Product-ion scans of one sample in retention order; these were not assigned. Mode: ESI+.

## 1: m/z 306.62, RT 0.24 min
strong (>30%): 290.8157 281.7849
medium (5-30%): 174.0453
weak (<5%): 254.7783 289.2126 288.2383 249.1073 277.1646 261.2357 262.2489 235.2394 303.3142 223.2270 297.2607 233.2760

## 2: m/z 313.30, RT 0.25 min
strong (>30%): 277.0112 295.1197 267.0869 297.8097 285.1253 304.0911 275.2756 291.3307 216.9386
medium (5-30%): 201.0970 269.2061 288.7252 219.1382 255.0016 184.9922 249.0878 197.0554 207.0154 253.0168 181.1549 251.1708 257.1107 281.1317 195.1159 299.0304 283.0124 191.0957 236.8881

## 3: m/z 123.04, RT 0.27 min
strong (>30%): 94.9944
medium (5-30%): 79.0155 80.9542 105.1310 66.8876 105.9634
weak (<5%): 57.0138 96.0208 90.9303 93.0658 85.0325 96.9340 70.0799

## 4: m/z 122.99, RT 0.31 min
strong (>30%): 95.0078
medium (5-30%): 81.0621 105.0176 79.9523 105.8815 91.1184 79.0019 114.0224 97.1057 95.9465
weak (<5%): 93.0201 56.9453 86.9601 55.0362

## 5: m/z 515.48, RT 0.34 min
strong (>30%): 487.4194
medium (5-30%): 497.4682 396.3540 488.4923 496.5007 471.3887 479.3125 444.4389 368.3500 506.4495
weak (<5%): 470.4211 415.4026 500.3117 271.1995 483.3864 505.5396 492.8531 455.4969 367.3499 416.3625 469.3478 432.5001 485.6629 309.3112 477.4810 504.0190 478.4257 360.6643

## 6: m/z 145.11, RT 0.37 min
strong (>30%): 126.9955 117.0919 88.8906 99.0002
medium (5-30%): 101.9473 100.9695 135.9366 103.0571 122.9893 131.0178 115.0272 128.0554
weak (<5%): 70.9810 100.0433 109.1496 118.0575 56.9818 133.1672 112.9948 88.0184 98.0978 85.9444 72.8921 55.8969 91.0781 121.0077 118.8457

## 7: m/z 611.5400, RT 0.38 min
strong (>30%): 580.4602 449.4265 562.4822 431.3971
medium (5-30%): 593.4479
weak (<5%): 564.4384 565.3593 592.5471 447.4112 567.4185 575.5386 574.7073 493.3747 462.4427 602.5338 280.3211

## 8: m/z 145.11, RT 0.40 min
strong (>30%): 126.9661 116.9936 98.9976 88.9959
medium (5-30%): 101.9846 101.1399 84.9111 136.0805 128.0636
weak (<5%): 115.0395 106.9982 100.1129 113.0381 123.1454 56.9654 117.9988 58.0303 133.1703 103.0772 86.9592

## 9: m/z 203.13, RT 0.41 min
strong (>30%): 157.0631
medium (5-30%): 185.0782 175.0164 193.7661 159.0235
weak (<5%): 146.9301 82.9900 171.1285 165.1546 160.8977 129.1540 191.0344 188.1355 135.0683 143.0164 173.1388 155.0193 186.2359

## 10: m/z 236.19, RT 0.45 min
strong (>30%): 221.0751
medium (5-30%): 208.1236 163.2106 218.1245 167.0488 110.1167 161.0367 192.1962 191.0717 166.1437 228.0004
weak (<5%): 111.1047 219.1825 179.1781 139.1275 204.1665 162.1254 176.1533 226.0112 108.0886 184.1781 181.0856 194.2183 200.1462 188.1519 105.1129 199.0229 133.0646

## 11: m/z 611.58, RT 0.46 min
strong (>30%): 580.4955 449.4511 562.5067 431.4439
medium (5-30%): 593.4728
weak (<5%): 564.3801 565.3134 592.4033 575.4012 553.4509 447.4962 567.4646

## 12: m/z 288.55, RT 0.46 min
strong (>30%): 270.3008 106.0027
medium (5-30%): 271.2001 88.0049 245.1366 175.0458 278.9573 263.1582 252.9809 244.2493
weak (<5%): 243.1512 229.1640 252.0638 102.0342 146.1490 279.8542 100.0573 226.2720 241.0804 157.1225 261.0407 274.7631 200.1422 242.1864 214.2080 259.9324 228.1434 221.2220

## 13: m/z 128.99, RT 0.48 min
strong (>30%): 101.0065 84.9680 111.0227 120.0148
medium (5-30%): 86.9548 56.9242 97.0612 106.9299 124.0840 102.9902
weak (<5%): 98.0902 121.1477 115.0354 109.0786 55.0809 105.1422 112.0514 81.0151 102.0188 112.9535

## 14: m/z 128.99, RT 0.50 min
strong (>30%): 84.9705 100.9946 111.0005 119.8922
medium (5-30%): 86.9405 84.0497 83.0330 98.9688
weak (<5%): 112.1443 97.0776 105.0115 95.8970 71.9665 107.1054 74.9789 67.0035 69.0167

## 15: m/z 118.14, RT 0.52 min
strong (>30%): 71.9540
medium (5-30%): 58.9125 57.9293 56.9104 99.9523 109.1453
weak (<5%): 89.9639 96.0663 102.9724 97.0207

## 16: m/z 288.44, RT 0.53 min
strong (>30%): 270.2949 106.0889
medium (5-30%): 271.2167 88.0502 244.2557 175.0769
weak (<5%): 252.1656 101.9896 245.0442 263.2444 253.2623 243.0333 194.9254 241.1538 260.9579 279.0524 229.1614 226.2182 260.1372 242.2830 214.1928 230.1575 251.2680 250.1527 246.0611 203.0533 176.1033 231.1281

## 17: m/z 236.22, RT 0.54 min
strong (>30%): 221.1301 218.0824
medium (5-30%): 208.1508 167.1247 180.1957 179.1191 191.0164 190.1094 166.0832 110.1501 176.1678 161.0234 210.0419 219.2054 162.1126
weak (<5%): 110.8967 217.2130 228.1022 138.0079 200.2429 226.2569 139.1141 212.9169 178.2254 131.1385 83.9169 194.1940 193.0059

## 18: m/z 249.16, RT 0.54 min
strong (>30%): 231.0370 207.1068 181.0311 188.9814
medium (5-30%): 221.2282 232.1673 212.9899 94.9321 193.0771 205.1190 203.1962 191.0426 80.9195 161.1095 175.1369 137.0752 226.7684
weak (<5%): 117.9309 177.0579 219.1923 171.1377 179.0204 184.0633 192.1091 86.9933 98.9821 190.0834 233.1956

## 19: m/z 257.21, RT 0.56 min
strong (>30%): 214.0606 221.0439
medium (5-30%): 215.1102 239.0171 219.0044
weak (<5%): 199.0652 200.2210 197.1392 240.2356 229.1844 211.1837

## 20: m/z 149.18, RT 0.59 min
strong (>30%): 74.8815 120.9637 133.0669 131.0159
medium (5-30%): 92.9699 104.9160 107.0176 140.0515 112.9407 102.9814 80.8755 119.9253 118.9685
weak (<5%): 121.9115 134.1045 90.9390 132.0905 78.9171 106.0309 135.0087 56.9526 127.8795 60.9863 65.0537

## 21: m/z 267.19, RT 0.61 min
strong (>30%): 221.0640 249.1136 239.0612
medium (5-30%): 252.7468 219.1443
weak (<5%): 257.7110 205.0658 229.1178 223.0915 203.1940 225.2226 207.0631 231.0434 135.0635 155.0800 209.0854 192.9534 166.2037 251.0727 211.2105 120.1110 235.2269 241.0417

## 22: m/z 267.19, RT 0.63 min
strong (>30%): 221.0666 249.1004
medium (5-30%): 238.9457
weak (<5%): 219.1284 229.0239 223.0854 205.1897 207.1358 203.0397 231.1369 155.0874 208.8158 166.1563 251.0388 193.1014 134.9554 198.8947 195.0177 235.1454 120.1228

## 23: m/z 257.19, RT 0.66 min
strong (>30%): 214.0932 221.1508
medium (5-30%): 215.2114 219.0085 239.0113
weak (<5%): 198.8820 197.0153 240.0563 211.2076 200.1669 159.0036 225.1627 201.2183

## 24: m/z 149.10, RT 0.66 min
strong (>30%): 121.0240 74.9597 131.0712
medium (5-30%): 133.0434 93.0970 112.9719 140.1302 80.9147 104.9901 107.0117
weak (<5%): 119.0900 76.9448 97.0997 91.0837 102.9633 60.9801 118.0332 57.0311 129.0049 122.8759

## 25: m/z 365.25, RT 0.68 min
strong (>30%): 203.1717 305.1570 347.2040 185.0956
medium (5-30%): 319.1270 275.1673 329.1039 321.1966 141.1667 223.1375 243.1778 333.1594 210.1418 307.1661 172.1702 337.2632 327.0973 346.3948 335.2684 320.3902 224.1512 303.1470 317.1668 208.1648 301.1283
weak (<5%): 291.1568 285.2464 249.1053

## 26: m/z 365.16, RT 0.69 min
strong (>30%): 203.0523 305.2065 347.2529 185.1577
medium (5-30%): 243.1272 319.2123 329.1350 321.3559 223.0380 307.1431 275.2875 308.3334 336.3177 333.1260 131.1109 356.3239 327.0779 128.0904 337.2433 224.1573 210.2479 334.2476 335.0695 320.3998 172.1398 249.2585
weak (<5%): 318.3418 301.1939

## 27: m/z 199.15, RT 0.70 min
strong (>30%): 160.9936
medium (5-30%): 104.0811 180.9459 162.9485 178.9760 171.0773 80.9390
weak (<5%): 153.1300 130.9957 82.8767 84.9238 155.1520 125.0338 172.1162 143.0757 143.9502 126.8826 190.1729 169.0606

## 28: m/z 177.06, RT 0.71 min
strong (>30%): 131.0282
medium (5-30%): 149.1539 159.0565
weak (<5%): 160.0573 121.0918 168.0569 133.0467 135.0955 134.1276

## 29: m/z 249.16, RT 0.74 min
strong (>30%): 231.1199 207.1089 189.0173 181.0813
medium (5-30%): 232.1823 221.0444 226.8143 161.0931 213.1111 203.1500 191.1012 205.1216 240.2598 95.0004 80.9132 193.1416 219.2156 220.1130 198.1995 217.2270 210.8583 175.1513
weak (<5%): 222.2367 177.1217 169.0430 165.1302 137.1310 164.0656

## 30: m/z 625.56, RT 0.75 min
strong (>30%): 594.5115 449.4794 576.4760
medium (5-30%): 431.4685 607.4756 493.3951 589.3380 454.3926
weak (<5%): 579.4138 606.3506 498.5471 480.4837 553.5053 588.3975 578.4216 437.4563 581.5056 462.5133 429.3769 567.4733 455.3362 615.9439 563.3669 592.2916 580.5087 533.3999

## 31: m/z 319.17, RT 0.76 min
strong (>30%): 283.1131
medium (5-30%): 301.2573 261.1068 273.1729 263.2513 281.1180 205.1345 221.1765 119.0144 275.1803 105.0545 133.1043 161.1068 203.1661
weak (<5%): 110.8824 167.1656 262.1892 181.1229 291.1836 215.1089 271.2855 217.2236 223.1051 259.1457 97.9206 147.0896 287.1741 245.1281

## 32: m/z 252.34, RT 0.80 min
strong (>30%): 234.1179
medium (5-30%): 206.1803 238.1735 223.9673 243.7597
weak (<5%): 243.0377 235.1245 170.9873 222.1818 208.2326 225.0301 207.2076 189.9895 232.8642 230.2489 239.9436

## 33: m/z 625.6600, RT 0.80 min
strong (>30%): 594.4934 449.3944 576.4822
medium (5-30%): 431.4769 607.4791
weak (<5%): 589.5342 454.3832 493.4571 593.6036 606.6285 498.4845 579.4919 437.3588 588.7653 462.4619 581.5255 553.5142 455.3754 616.1934 480.5329 494.4525 578.7549 429.5052 497.3352 478.4334 580.8103 565.4587 511.4337

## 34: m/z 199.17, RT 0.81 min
strong (>30%): 161.0551 104.0518
medium (5-30%): 181.0191 163.0285 178.8528 171.0623 131.0173
weak (<5%): 153.0840 172.1078 154.9678 144.1447 84.9446 190.0288 143.0496 126.8811 151.0009 167.2079 82.9615 124.9477 182.1990

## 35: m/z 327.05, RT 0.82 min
strong (>30%): 309.1486 308.2008 274.9565 205.1982 280.2581 266.2211 268.8611 291.1996 298.3495 281.1531 219.1579 251.0854
medium (5-30%): 265.1367 318.3473 290.1022 279.1642 283.1362 289.0775 211.1556 233.0833 215.1809 296.1869 297.3342 229.2043 282.1740 223.1552 252.2634 313.1533

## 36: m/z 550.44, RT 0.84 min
strong (>30%): 304.2880 346.3420 475.3687 247.1349 532.3259 531.4091
medium (5-30%): 533.3167 493.3611 205.1549 443.2351 301.2512 476.3679 434.3836 505.5341 451.3798 494.3014 522.4283 513.0085 521.4899 433.4405 479.3337 344.2595 530.7694 492.5309 503.4164 293.2780 504.4325 415.2419

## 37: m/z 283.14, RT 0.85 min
strong (>30%): 221.1678 265.1577 223.0853 161.1075 239.2109 264.2400 255.2253 235.0611 267.1551 225.0962
medium (5-30%): 261.7492 247.2351 245.1139 256.1396 237.1254 236.2047 228.1559 263.1376 240.2103 268.1420 211.1380 136.0106 179.0345 273.8950 132.1012 189.0339 216.8557 187.0625

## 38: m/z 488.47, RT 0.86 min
strong (>30%): 470.4299 413.3703
medium (5-30%): 452.2688
weak (<5%): 434.5152 365.2366 444.2750 442.1735

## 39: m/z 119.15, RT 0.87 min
strong (>30%): 90.9938 110.0570
medium (5-30%): 101.0252 97.0191 60.0483 103.0792 112.0353 58.9639 106.0997
weak (<5%): 87.8698 82.9305 68.9297 76.9844 98.0484 94.9659 57.0557 81.1022 112.9155 79.0834

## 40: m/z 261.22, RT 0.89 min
strong (>30%): 233.2972 225.0135
medium (5-30%): 243.0754 217.0439 120.0934 215.1549 86.0657
weak (<5%): 223.0383 241.9894 252.2349 244.0676 189.0561 80.8826 131.1602 241.0257 187.1784 136.1326 149.1293 229.0139 129.0869 205.2298 171.1487 201.1000 148.0723 219.1430 232.2678 203.1603 200.2453

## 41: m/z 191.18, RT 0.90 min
strong (>30%): 163.0727 173.0930 144.9867
medium (5-30%): 128.9992 135.1343 123.0685 143.0651 95.0561 107.0529
weak (<5%): 147.0177 182.0809 126.9265 161.1346 181.0589 155.0020 121.0762 131.0123 100.9161 83.0470 149.0639 79.0110 91.0979 136.8303 167.0317 93.0764

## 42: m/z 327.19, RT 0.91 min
strong (>30%): 309.1851 275.1031 291.1327 289.1070 266.2295 281.2192 308.1843 251.0506 268.8495
medium (5-30%): 205.1419 298.3525 265.2098 219.1897 211.1732 283.2524 215.1670 233.1730 299.2394 267.1921 295.1363 279.2315 133.1110 253.1472 313.2176 229.2747 282.3514 206.9543 296.3295

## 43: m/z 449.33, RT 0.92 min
strong (>30%): 431.3826 391.2934 403.3559
medium (5-30%): 430.5196 392.4209 421.4486 413.1762 319.3417 381.3181 417.4480 420.4407 377.2615 405.4459 361.2533 411.1690 302.2974 412.3615 419.4078 363.3629 427.0443 389.4055 337.3738 373.3058
weak (<5%): 320.2572 261.1613 375.3402 266.2980 387.3094

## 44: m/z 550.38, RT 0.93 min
strong (>30%): 304.1977 475.3964 346.3025 493.2253 532.3564 531.3147 476.3891 247.1615
medium (5-30%): 533.2965 443.2772 301.2858 205.1475 494.4634 434.1512 433.3375 504.4454 505.4849 344.1846 432.3756 478.4463 506.3684 522.2975 451.4181 510.9767 514.3246 513.4344 491.8223 479.3125

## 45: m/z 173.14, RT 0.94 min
strong (>30%): 154.9216 145.1381 126.9639 131.1126 129.0430 158.8760
medium (5-30%): 117.1355 161.0206 104.1228 149.8200 157.9963 165.0937 143.0136 99.0966 84.9622 156.1872 146.1865 140.9535 91.0533 114.9140 105.0954 134.8285 168.1126 132.9589 107.9208
weak (<5%): 166.0801 86.9999 116.0595

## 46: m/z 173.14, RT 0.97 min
strong (>30%): 145.1362 131.1691 164.1538 154.9310 129.0453 126.9210 159.1735 115.9571 158.0290
medium (5-30%): 116.9941 161.0673 146.0700 143.0578 98.9680 149.0515 112.9635 104.1248 155.9637 130.0349 134.9164 141.0051 150.1504 151.8950 165.1811 84.8795 86.0663 147.1027 104.9722

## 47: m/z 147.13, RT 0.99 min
strong (>30%): 118.9484 130.1346 128.9329
medium (5-30%): 101.0180 84.9782 104.9317 91.0313 116.8500 103.0259
weak (<5%): 140.9656 138.1788 57.0503 111.0737 68.9769 133.8973 132.0574 83.9902 123.1013 108.8849 125.1473 121.1354

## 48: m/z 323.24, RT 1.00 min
strong (>30%): 221.2609 193.1146 207.2409 219.2209 287.0638 305.3502 179.1368 247.2128 239.1233 104.9202 249.2009 165.0589 119.0580 273.2642 191.0980 151.1408
medium (5-30%): 225.2330 107.0603 277.2607 304.1287 211.2219 265.2832 197.1952 135.0285 304.7419 245.2211 237.2385 133.1068

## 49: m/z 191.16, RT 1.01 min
strong (>30%): 163.0128 173.0361 144.9955
medium (5-30%): 129.0383 135.0556 182.1356 123.1247 143.1165 107.0845 95.0642 161.0874 155.0094
weak (<5%): 147.0161 181.2173 127.0606 84.9112 131.1196 170.0625 166.9510 146.0954 149.1282 153.0232 93.0879 151.9828 176.0612 61.0022 164.1254 96.9579

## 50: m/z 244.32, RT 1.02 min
strong (>30%): 226.2047
medium (5-30%): 227.0863 206.0047 234.8854 198.1569 111.9974 208.0866 224.1343 200.0904
weak (<5%): 216.1454 155.1378 163.1223 214.1729 185.1823 164.0155 197.1092 184.1185 230.1465 229.1784 201.1531 221.1212 172.0220 212.2322 199.1680 209.2379 187.0207 170.2192 183.0782

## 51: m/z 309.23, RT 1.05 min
strong (>30%): 291.1546 252.1233
medium (5-30%): 273.1371 263.0029 265.1719 299.8432 221.2163 251.0927 204.9910 277.1683 249.2076 281.1677 280.3089 236.1973 237.2130 271.0556 294.3612 253.2931 247.2921 264.3099
weak (<5%): 193.1772 197.0943 304.3809 228.2877 248.2038 181.2111 242.1592 269.8262

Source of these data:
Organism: Pseudoalteromonas sp. OT59 and Penicillium citrinum
Mass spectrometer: LTQ FT
Study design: Co-culture of the marine bacterium Pseudoalteromonas sp. OT59 with the fungus Penicillium citrinum, compared with each monoculture. MS/MS molecular networking is used to find metabolite classes such as alteramides, citrinin and citrinadins.
Extract: n-butanol
Treatment: co-culture
Title: Interaction between Pseudoalteromonas sp OT59 and Penicillium citrinum
